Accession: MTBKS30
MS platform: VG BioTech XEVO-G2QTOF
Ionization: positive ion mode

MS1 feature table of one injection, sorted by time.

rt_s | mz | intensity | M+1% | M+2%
347 | 1413.097 | 6.2e2 | 108 | -
347 | 107.085 | 5.7e2 | - | -
347 | 1463.089 | 5.0e2 | - | -
347 | 1037.509 | 5.0e2 | - | -
347 | 920.509 | 4.4e2 | - | -
347 | 363.126 | 3.1e2 | - | -
347 | 1121.473 | 2.7e2 | - | -
347 | 1414.601 | 2.4e2 | - | -
347 | 95.085 | 2.3e2 | - | -
347 | 109.066 | 2.0e2 | - | -
347 | 1093.501 | 1.7e2 | - | -
349 | 991.535 | 5.4e2 | - | -
349 | 1154.477 | 4.4e2 | - | -
349 | 919.491 | 4.3e2 | - | -
349 | 1161.484 | 4.0e2 | - | -
349 | 284.176 | 3.7e2 | - | -
349 | 955.500 | 3.6e2 | - | -
349 | 1056.520 | 3.4e2 | - | -
349 | 973.554 | 2.9e2 | - | -
349 | 937.477 | 2.8e2 | - | -
349 | 1422.587 | 2.2e2 | - | -
349 | 265.148 | 2.2e2 | - | -
349 | 1010.547 | 1.6e2 | - | -
349 | 903.435 | 1.4e2 | - | -
349 | 624.211 | 1.4e2 | - | -
349 | 1111.482 | 1.4e2 | - | -
351 | 630.303 | 4.6e2 | 32 | -
351 | 532.324 | 3.3e2 | - | -
351 | 991.562 | 2.7e2 | - | -
351 | 567.178 | 2.4e2 | - | -
351 | 383.146 | 2.1e2 | - | -
351 | 1421.608 | 1.5e2 | - | -
351 | 1121.966 | 1.3e2 | - | -
353 | 623.193 | 5.4e2 | - | -
353 | 571.241 | 1.5e2 | - | -
355 | 435.253 | 5.4e2 | - | -
355 | 267.169 | 2.8e2 | - | -
355 | 605.184 | 2.7e2 | - | -
355 | 416.239 | 1.6e2 | - | -
355 | 607.201 | 1.5e2 | - | -
355 | 613.203 | 1.3e2 | - | -
355 | 514.308 | 1.3e2 | - | -
358 | 574.291 | 3.3e2 | - | -
358 | 537.129 | 1.8e2 | - | -
358 | 530.320 | 1.5e2 | - | -
359 | 130.966 | 1.7e2 | - | -
359 | 551.248 | 1.4e2 | - | -
361 | 423.286 | 4.6e2 | - | -
361 | 707.370 | 2.5e2 | - | -
361 | 442.313 | 2.3e2 | - | -
361 | 153.126 | 1.6e2 | - | -
361 | 169.125 | 1.4e2 | - | -
361 | 184.983 | 1.5e2 | - | -
361 | 139.110 | 1.4e2 | - | -
362 | 568.240 | 4.7e2 | - | -
362 | 441.312 | 3.7e2 | - | -
362 | 546.305 | 3.3e2 | - | -
362 | 1087.462 | 2.0e2 | - | -
362 | 533.225 | 4.8e2 | 33 | -
362 | 541.214 | 3.8e2 | - | -
362 | 1087.493 | 3.8e2 | 70 | -
362 | 282.158 | 3.5e2 | - | -
362 | 509.181 | 2.1e2 | - | -
362 | 190.954 | 1.8e2 | - | -
362 | 543.235 | 1.5e2 | - | -
362 | 199.988 | 1.5e2 | - | -
363 | 431.224 | 3.0e2 | - | -
363 | 291.608 | 2.2e2 | - | -
363 | 443.319 | 1.9e2 | - | -
363 | 987.496 | 1.4e2 | - | -
364 | 467.241 | 5.3e2 | 39 | -
364 | 193.120 | 5.1e2 | - | -
364 | 151.113 | 4.0e2 | - | -
364 | 521.287 | 3.1e2 | - | -
364 | 169.979 | 2.7e2 | - | -
364 | 542.239 | 1.3e2 | - | -
364 | 587.335 | 2.6e2 | - | -
364 | 560.302 | 2.4e2 | 43 | -
364 | 133.102 | 2.1e2 | - | -
364 | 542.222 | 1.7e2 | - | -
365 | 163.040 | 2.1e2 | - | -
365 | 441.303 | 3.6e2 | - | -
365 | 559.287 | 1.5e2 | - | -
365 | 148.060 | 1.5e2 | - | -
365 | 650.315 | 1.3e2 | - | -
366 | 112.018 | 6.0e2 | - | -
366 | 111.521 | 2.2e2 | - | -
366 | 130.007 | 2.1e2 | - | -
366 | 558.297 | 1.9e2 | - | -
366 | 143.041 | 1.6e2 | - | -
366 | 147.933 | 1.4e2 | - | -
366 | 110.020 | 2.7e2 | - | -
366 | 186.956 | 2.6e2 | - | -
366 | 590.288 | 1.3e2 | - | -
367 | 530.323 | 1.7e2 | - | -
367 | 158.002 | 5.2e2 | - | -
367 | 536.242 | 2.9e2 | - | -
367 | 301.184 | 1.6e2 | - | -
367 | 111.524 | 1.4e2 | - | -
367 | 504.293 | 3.7e2 | 31 | -
